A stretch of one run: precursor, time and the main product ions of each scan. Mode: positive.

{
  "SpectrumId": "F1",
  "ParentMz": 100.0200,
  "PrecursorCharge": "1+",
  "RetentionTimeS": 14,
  "MZ": [58.9537, 58.9982, 59.9990, 77.0085, 78.0093, 82.0138, 83.0144, 95.0189],
  "y": [4, 82, 5, 69, 4, 100, 5, 13]
}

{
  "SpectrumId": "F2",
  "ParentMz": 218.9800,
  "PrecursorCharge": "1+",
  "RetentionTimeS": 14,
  "MZ": [84.9598, 116.9879, 134.9989, 153.0093, 162.9938, 172.9779, 182.9616, 190.9886, 191.9895, 200.9729, 201.9738, 202.1075, 218.9837],
  "y": [2, 1, 3, 1, 3, 2, 1, 17, 2, 15, 2, 1, 100]
}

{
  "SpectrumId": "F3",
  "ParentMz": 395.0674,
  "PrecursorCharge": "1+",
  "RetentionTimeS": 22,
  "MZ": [119.0186, 145.0346, 159.0501, 169.0347, 181.0343, 187.0449, 189.0243, 199.0451, 213.0244, 231.0351, 257.0141, 275.0246, 287.0241, 293.0347],
  "y": [13, 18, 13, 71, 23, 68, 19, 21, 20, 36, 15, 100, 31, 17]
}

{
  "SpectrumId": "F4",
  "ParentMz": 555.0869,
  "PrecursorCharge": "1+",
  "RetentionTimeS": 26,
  "MZ": [98.9754, 158.9965, 170.9965, 182.9964, 189.0071, 201.0070, 219.0179, 229.0025, 243.0180, 261.0284, 272.9937, 273.0255, 279.0386, 321.0495],
  "y": [20, 8, 12, 9, 20, 30, 29, 11, 24, 100, 11, 8, 26, 30]
}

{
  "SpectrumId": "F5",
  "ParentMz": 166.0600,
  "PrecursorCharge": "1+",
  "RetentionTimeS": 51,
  "MZ": [84.9598, 91.0542, 102.9704, 119.0492, 120.0526, 120.9808, 125.9638, 142.9670, 143.9667, 147.0441, 148.0475],
  "y": [73, 6, 15, 29, 5, 5, 2, 34, 3, 100, 20]
}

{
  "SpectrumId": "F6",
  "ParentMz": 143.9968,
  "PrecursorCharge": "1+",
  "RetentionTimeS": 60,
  "MZ": [69.0340, 78.9974, 84.9598, 85.0287, 97.0077, 97.0288, 102.9702, 120.0236, 120.9807, 121.9663, 122.0192],
  "y": [4, 3, 100, 4, 16, 4, 19, 39, 8, 4, 53]
}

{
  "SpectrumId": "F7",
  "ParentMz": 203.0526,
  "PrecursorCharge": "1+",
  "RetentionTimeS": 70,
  "MZ": [112.1121, 129.1384, 139.0015, 147.0439, 203.0521],
  "y": [9, 11, 7, 35, 100]
}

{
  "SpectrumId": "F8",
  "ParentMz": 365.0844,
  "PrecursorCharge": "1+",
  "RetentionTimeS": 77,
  "MZ": [98.9153, 185.0421, 203.0526, 365.0881],
  "y": [2, 48, 100, 79]
}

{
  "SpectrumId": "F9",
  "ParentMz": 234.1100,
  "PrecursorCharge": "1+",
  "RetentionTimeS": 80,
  "MZ": [75.9454, 89.1077, 147.0438, 177.0546, 210.9506, 234.1124],
  "y": [6, 7, 51, 83, 9, 100]
}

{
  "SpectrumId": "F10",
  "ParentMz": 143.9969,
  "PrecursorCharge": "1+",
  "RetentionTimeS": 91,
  "MZ": [78.9972, 84.9598, 85.0285, 97.0076, 102.0131, 102.9703, 117.0701, 120.0236, 120.9811, 121.9661, 122.0193],
  "y": [3, 100, 3, 12, 3, 21, 3, 31, 6, 4, 52]
}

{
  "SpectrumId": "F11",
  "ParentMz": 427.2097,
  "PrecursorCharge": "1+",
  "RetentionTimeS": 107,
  "MZ": [145.0285, 150.0912, 167.1177, 177.0545, 178.0578, 248.1272, 265.1541, 343.1651, 373.1751],
  "y": [13, 4, 5, 100, 5, 4, 2, 31, 2]
}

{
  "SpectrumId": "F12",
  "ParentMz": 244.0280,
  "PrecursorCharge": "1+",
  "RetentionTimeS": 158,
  "MZ": [56.9652, 79.9660, 198.0921, 239.0228],
  "y": [27, 5, 10, 100]
}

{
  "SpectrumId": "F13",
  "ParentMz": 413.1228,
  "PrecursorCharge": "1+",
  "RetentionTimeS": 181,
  "MZ": [121.0286, 136.9218, 174.0670, 175.0742, 201.0549, 207.0812, 235.0755, 252.0783, 267.1012, 268.1059, 293.0799, 326.9944, 413.1265],
  "y": [5, 5, 8, 6, 6, 9, 30, 7, 100, 6, 70, 6, 44]
}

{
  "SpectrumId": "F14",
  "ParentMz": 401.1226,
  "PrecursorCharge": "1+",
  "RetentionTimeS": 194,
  "MZ": [107.0491, 151.0387, 159.0441, 167.0701, 177.0541, 181.0496, 201.0546, 204.0400, 271.7542, 286.0760, 353.1030, 383.1509, 401.1201],
  "y": [3, 3, 2, 14, 3, 38, 5, 8, 2, 3, 3, 6, 100]
}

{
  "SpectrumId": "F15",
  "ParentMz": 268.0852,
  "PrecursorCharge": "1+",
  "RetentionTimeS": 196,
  "MZ": [171.0327, 177.0540, 189.0437, 209.0482, 227.0589, 245.0693, 246.0722, 263.0799, 268.0851],
  "y": [9, 3, 7, 7, 43, 100, 3, 43, 2]
}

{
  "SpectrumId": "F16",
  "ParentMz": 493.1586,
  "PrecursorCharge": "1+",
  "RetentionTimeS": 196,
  "MZ": [106.1248, 177.8674, 315.0516, 331.0808, 332.0835, 493.1560],
  "y": [3, 3, 3, 100, 6, 93]
}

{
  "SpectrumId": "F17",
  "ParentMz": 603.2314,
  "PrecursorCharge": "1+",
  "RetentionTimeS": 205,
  "MZ": [145.0275, 154.8283, 177.0541, 178.0579, 189.0535, 244.0937, 287.1360, 288.1394, 451.1826, 518.4794, 603.2263],
  "y": [4, 2, 28, 11, 3, 3, 100, 9, 16, 3, 23]
}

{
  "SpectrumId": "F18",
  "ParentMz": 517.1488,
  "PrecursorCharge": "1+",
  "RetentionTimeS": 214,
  "MZ": [133.0533, 145.0289, 146.0311, 177.0550, 178.0574, 231.0627, 232.0704, 233.0757, 233.2901, 307.0616, 323.0535, 327.7235, 517.1525],
  "y": [4, 5, 5, 29, 9, 4, 100, 5, 4, 15, 4, 4, 17]
}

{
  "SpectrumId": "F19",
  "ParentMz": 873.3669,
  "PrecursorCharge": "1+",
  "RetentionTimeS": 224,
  "MZ": [68.8933, 109.9623, 154.0969, 228.8746, 231.8080, 233.1322, 345.7919, 433.1722, 463.1833, 464.1871, 466.2619, 651.7598, 802.3684],
  "y": [2, 2, 3, 3, 3, 3, 3, 28, 100, 13, 3, 3, 3]
}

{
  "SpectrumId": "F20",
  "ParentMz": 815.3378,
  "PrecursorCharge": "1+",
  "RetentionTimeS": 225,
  "MZ": [72.0811, 89.1072, 97.0284, 137.0599, 145.0282, 177.0545, 178.0578, 231.0632, 248.1296, 265.1545, 331.0805, 332.0847, 337.1070, 463.1862],
  "y": [4, 4, 4, 25, 17, 100, 3, 2, 3, 33, 45, 4, 3, 3]
}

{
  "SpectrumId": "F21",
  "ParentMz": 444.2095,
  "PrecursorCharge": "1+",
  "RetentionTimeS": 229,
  "MZ": [72.0812, 89.1074, 145.0283, 146.0316, 147.0338, 177.0545, 178.0579, 179.0600, 180.0627, 250.1324, 265.1539, 266.1575, 267.1601, 268.1625],
  "y": [3, 5, 31, 24, 11, 97, 100, 60, 9, 4, 14, 22, 23, 4]
}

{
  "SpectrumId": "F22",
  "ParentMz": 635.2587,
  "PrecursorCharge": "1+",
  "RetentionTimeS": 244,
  "MZ": [119.0495, 147.0440, 177.0547, 181.0492, 229.0502, 371.1133, 372.1180],
  "y": [3, 100, 8, 11, 2, 32, 3]
}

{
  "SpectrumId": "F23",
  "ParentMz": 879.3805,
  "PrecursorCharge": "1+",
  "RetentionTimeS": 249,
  "MZ": [72.0810, 145.0282, 177.0545, 178.0578, 201.0540, 248.1275, 291.0647, 323.0909, 411.1894, 422.1603, 439.1859, 440.1883],
  "y": [3, 25, 100, 5, 4, 4, 8, 34, 6, 5, 21, 2]
}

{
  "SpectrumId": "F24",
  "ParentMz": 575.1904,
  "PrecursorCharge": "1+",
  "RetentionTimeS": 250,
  "MZ": [78.9894, 137.0598, 138.0630, 147.0442, 177.0544, 179.1048, 187.0747, 221.0810, 311.1269, 312.1309, 551.5131, 557.7337],
  "y": [3, 100, 4, 42, 5, 4, 6, 38, 21, 4, 3, 4]
}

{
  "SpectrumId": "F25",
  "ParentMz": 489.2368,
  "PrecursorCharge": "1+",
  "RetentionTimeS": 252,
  "MZ": [195.0022, 229.0750, 241.1105, 251.0957, 269.1060, 287.1154, 317.2082, 333.1740, 351.1841, 352.1888, 369.1942, 370.1967, 387.2057, 443.2284],
  "y": [4, 11, 6, 7, 34, 6, 6, 20, 35, 4, 100, 5, 29, 10]
}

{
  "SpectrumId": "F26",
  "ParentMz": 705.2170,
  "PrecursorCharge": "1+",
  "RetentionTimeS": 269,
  "MZ": [137.0594, 147.0436, 177.0541, 178.0585, 249.0918, 277.0857, 299.1257, 308.0672, 310.1194, 315.0463, 327.1230, 328.1300, 331.0806, 369.1938],
  "y": [5, 6, 33, 13, 6, 6, 7, 5, 28, 6, 37, 42, 100, 25]
}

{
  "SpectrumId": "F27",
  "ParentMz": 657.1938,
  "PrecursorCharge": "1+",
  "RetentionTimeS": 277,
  "MZ": [137.0105, 147.0439, 161.0160, 214.1909, 221.0810, 222.0841, 243.0611, 309.1118, 337.1064, 597.1792, 657.1946],
  "y": [7, 100, 7, 9, 24, 8, 10, 11, 33, 9, 38]
}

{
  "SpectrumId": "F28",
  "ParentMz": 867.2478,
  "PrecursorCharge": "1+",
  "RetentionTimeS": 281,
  "MZ": [66.0141, 140.0680, 147.0439, 221.0811, 243.0635, 294.2192, 470.9680, 546.8179],
  "y": [5, 10, 97, 100, 27, 7, 6, 7]
}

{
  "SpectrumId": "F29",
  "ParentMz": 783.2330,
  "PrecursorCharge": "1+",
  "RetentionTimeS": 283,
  "MZ": [147.0439, 205.0471, 206.0514, 221.0812, 230.0553, 243.0626, 393.0956, 413.1194, 437.1201, 615.8561],
  "y": [14, 100, 3, 11, 9, 4, 3, 19, 15, 2]
}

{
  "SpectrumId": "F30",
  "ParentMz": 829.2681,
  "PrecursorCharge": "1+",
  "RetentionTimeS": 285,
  "MZ": [147.0437, 205.0469, 232.0702, 239.2499, 306.0023, 371.2254, 532.9153],
  "y": [16, 100, 13, 7, 7, 7, 11]
}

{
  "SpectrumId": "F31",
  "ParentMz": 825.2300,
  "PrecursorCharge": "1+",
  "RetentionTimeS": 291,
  "MZ": [72.1002, 78.9280, 81.8946, 119.0490, 147.0439, 167.8883, 202.0283, 221.0807, 277.1713, 349.0707, 372.2649, 536.4796, 561.0194],
  "y": [4, 5, 4, 6, 100, 5, 5, 56, 5, 61, 5, 7, 5]
}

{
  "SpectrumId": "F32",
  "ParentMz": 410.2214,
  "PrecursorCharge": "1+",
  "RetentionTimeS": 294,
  "MZ": [147.0435, 163.0384, 229.0748, 241.1101, 247.0851, 257.0696, 269.1062, 287.1159, 333.1739, 351.1837, 369.1945, 370.1973, 387.2052, 388.2091],
  "y": [7, 4, 23, 7, 5, 5, 15, 4, 7, 13, 100, 10, 57, 5]
}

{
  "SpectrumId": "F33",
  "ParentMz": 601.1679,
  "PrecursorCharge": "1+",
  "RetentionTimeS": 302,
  "MZ": [147.0441, 186.0288, 213.0520, 230.0548, 231.0621, 282.0843, 284.8365, 393.0960],
  "y": [30, 9, 11, 100, 92, 7, 6, 21]
}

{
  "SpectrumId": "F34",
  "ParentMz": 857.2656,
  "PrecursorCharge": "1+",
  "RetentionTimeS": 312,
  "MZ": [70.9079, 91.9113, 145.0282, 147.0440, 177.0546, 221.0811, 308.0678, 427.7509, 489.1424, 731.4575, 731.5879, 780.9217, 800.6686],
  "y": [4, 8, 37, 100, 94, 32, 11, 6, 7, 7, 7, 6, 6]
}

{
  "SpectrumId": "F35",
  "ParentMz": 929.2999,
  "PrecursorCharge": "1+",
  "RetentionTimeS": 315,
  "MZ": [75.0154, 119.0492, 137.0605, 147.0439, 147.8395, 167.0701, 215.0680, 219.0653, 257.0774, 324.0974, 355.1153, 597.1735, 720.3438],
  "y": [6, 9, 24, 100, 7, 31, 45, 42, 8, 14, 43, 9, 8]
}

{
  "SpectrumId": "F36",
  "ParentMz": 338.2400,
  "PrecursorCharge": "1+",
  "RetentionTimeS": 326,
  "MZ": [59.9569, 60.8883, 91.9138, 189.2115],
  "y": [56, 55, 100, 61]
}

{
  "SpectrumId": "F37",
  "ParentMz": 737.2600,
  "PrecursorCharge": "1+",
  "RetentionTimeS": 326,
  "MZ": [69.9996, 119.0491, 147.0440, 207.0651, 273.2897, 321.1163],
  "y": [6, 10, 100, 7, 6, 11]
}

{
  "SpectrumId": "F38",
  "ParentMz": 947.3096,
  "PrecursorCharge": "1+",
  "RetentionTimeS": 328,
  "MZ": [105.0700, 119.0491, 133.0648, 147.0441, 161.0597, 162.0637, 175.0364, 179.0710, 189.0517, 191.0701, 193.0860, 205.0470, 207.0652, 215.0681],
  "y": [28, 6, 42, 28, 100, 4, 7, 4, 7, 10, 23, 12, 23, 5]
}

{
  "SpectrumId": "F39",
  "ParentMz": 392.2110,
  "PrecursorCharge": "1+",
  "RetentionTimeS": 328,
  "MZ": [59.0433, 63.9171, 91.9109, 213.0798, 229.0750, 231.0907, 243.0902, 247.0858, 333.1740, 351.1844, 352.1899, 369.1949, 370.1980],
  "y": [4, 5, 4, 45, 77, 28, 33, 34, 35, 100, 6, 92, 6]
}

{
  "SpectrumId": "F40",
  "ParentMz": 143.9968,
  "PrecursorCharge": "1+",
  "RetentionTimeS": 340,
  "MZ": [56.9652, 60.9581, 62.9295, 70.0128, 79.0180, 84.9598, 88.0232, 97.0077, 102.9701, 103.9555, 120.0236, 120.9647, 121.9661, 122.0192],
  "y": [10, 5, 7, 16, 100, 26, 50, 6, 3, 4, 10, 4, 41, 36]
}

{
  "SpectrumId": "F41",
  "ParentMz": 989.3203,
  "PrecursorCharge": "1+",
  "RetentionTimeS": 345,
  "MZ": [105.0698, 133.0647, 147.0443, 161.0598, 175.0354, 189.0529, 191.0701, 193.0850, 205.0468, 207.0652, 215.0691, 497.4551, 611.5415, 822.3345],
  "y": [22, 39, 32, 100, 9, 5, 14, 20, 14, 12, 4, 4, 3, 4]
}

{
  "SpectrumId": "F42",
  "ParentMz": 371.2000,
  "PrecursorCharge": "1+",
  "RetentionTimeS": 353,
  "MZ": [66.0595, 92.8899, 119.9621, 147.0440, 147.0669, 167.8154, 181.0496, 206.8181, 238.2273, 301.9330, 335.2187, 336.2228, 342.7451, 371.1949],
  "y": [4, 4, 4, 43, 5, 5, 7, 5, 5, 5, 100, 5, 4, 71]
}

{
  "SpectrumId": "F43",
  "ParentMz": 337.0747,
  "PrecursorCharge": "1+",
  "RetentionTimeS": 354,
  "MZ": [57.0340, 63.9153, 63.9725, 67.0547, 69.0703, 80.9476, 81.0700, 90.0959, 95.0856, 109.1006, 174.1669, 203.8495, 299.0605, 337.0745],
  "y": [5, 5, 4, 8, 8, 5, 7, 4, 9, 6, 5, 5, 10, 100]
}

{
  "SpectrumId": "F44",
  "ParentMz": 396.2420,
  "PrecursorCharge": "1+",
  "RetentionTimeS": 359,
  "MZ": [337.2052, 355.2156, 356.2195, 373.2265, 374.2305, 396.2416],
  "y": [23, 100, 8, 71, 8, 3]
}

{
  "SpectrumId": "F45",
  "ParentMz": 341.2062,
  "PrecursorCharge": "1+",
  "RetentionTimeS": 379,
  "MZ": [62.9821, 170.8253, 323.1936, 341.2060],
  "y": [17, 3, 13, 100]
}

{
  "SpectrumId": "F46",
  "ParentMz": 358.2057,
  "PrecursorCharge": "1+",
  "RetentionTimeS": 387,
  "MZ": [63.0766, 80.0678, 105.9808, 133.0174, 272.2001, 299.8200, 316.1111, 317.1777, 335.1888, 336.1928, 353.1990],
  "y": [4, 4, 4, 5, 5, 4, 5, 50, 100, 10, 19]
}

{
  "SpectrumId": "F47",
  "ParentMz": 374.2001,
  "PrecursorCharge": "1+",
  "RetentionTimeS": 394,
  "MZ": [51.9185, 73.9899, 333.1740, 351.1836, 352.1877, 369.1936],
  "y": [3, 3, 24, 100, 13, 25]
}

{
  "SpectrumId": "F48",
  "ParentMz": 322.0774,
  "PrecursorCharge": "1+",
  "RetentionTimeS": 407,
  "MZ": [91.0572, 281.0498, 283.0306, 299.0611, 300.0624],
  "y": [2, 12, 14, 100, 7]
}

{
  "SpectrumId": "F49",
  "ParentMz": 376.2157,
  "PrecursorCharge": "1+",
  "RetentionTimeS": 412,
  "MZ": [56.9652, 91.9134, 190.1358, 213.0795, 231.0886, 253.1115, 317.1787, 335.1884, 336.1917, 349.3753, 353.1994, 354.2024, 371.2086, 376.2177],
  "y": [4, 4, 4, 17, 5, 6, 6, 100, 8, 4, 96, 8, 5, 5]
}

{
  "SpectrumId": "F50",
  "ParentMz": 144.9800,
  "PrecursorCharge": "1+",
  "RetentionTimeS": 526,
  "MZ": [62.9294, 103.9555, 121.9661, 144.9821],
  "y": [23, 10, 100, 5]
}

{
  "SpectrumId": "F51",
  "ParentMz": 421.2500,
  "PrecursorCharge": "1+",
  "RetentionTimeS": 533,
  "MZ": [90.9219, 91.9102, 261.7274, 335.1689, 337.1835, 339.1981, 342.4196, 355.1935, 357.2088, 375.2204],
  "y": [6, 8, 7, 8, 15, 15, 7, 12, 100, 43]
}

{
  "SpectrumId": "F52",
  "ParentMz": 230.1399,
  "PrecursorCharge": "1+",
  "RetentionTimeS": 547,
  "MZ": [58.0653, 104.1077, 148.0865, 189.1135, 230.1415],
  "y": [4, 4, 29, 11, 100]
}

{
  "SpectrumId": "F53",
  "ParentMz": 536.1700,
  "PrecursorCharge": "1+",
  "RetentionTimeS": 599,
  "MZ": [73.0471, 91.0573, 149.0449, 167.0554, 223.0638, 225.0428, 239.0947, 281.0503, 283.0296, 299.0612, 300.0614, 344.9765, 359.0284, 415.0364],
  "y": [10, 21, 16, 42, 5, 5, 10, 11, 6, 100, 10, 15, 7, 8]
}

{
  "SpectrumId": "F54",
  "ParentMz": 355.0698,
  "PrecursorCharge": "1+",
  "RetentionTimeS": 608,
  "MZ": [55.9232, 73.0470, 91.0573, 91.9139, 103.0753, 110.0087, 215.8783, 285.0085, 355.0713],
  "y": [5, 32, 100, 7, 51, 7, 8, 58, 26]
}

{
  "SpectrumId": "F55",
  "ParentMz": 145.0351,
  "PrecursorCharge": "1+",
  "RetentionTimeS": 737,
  "MZ": [62.9294, 78.9971, 84.9597, 97.0075, 99.0440, 102.9700, 103.9553, 104.0084, 121.9661, 122.0191, 145.0352],
  "y": [7, 2, 23, 10, 5, 4, 3, 3, 38, 100, 3]
}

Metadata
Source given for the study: C57BL/6N
MS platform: Q Exactive
Extract: methanol-water (1:1)
Material: rodent bedding
Latitude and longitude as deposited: 42.06 N, 87.67 W
Method: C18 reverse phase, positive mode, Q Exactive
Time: surgery
Study: ONR Primary - Stool
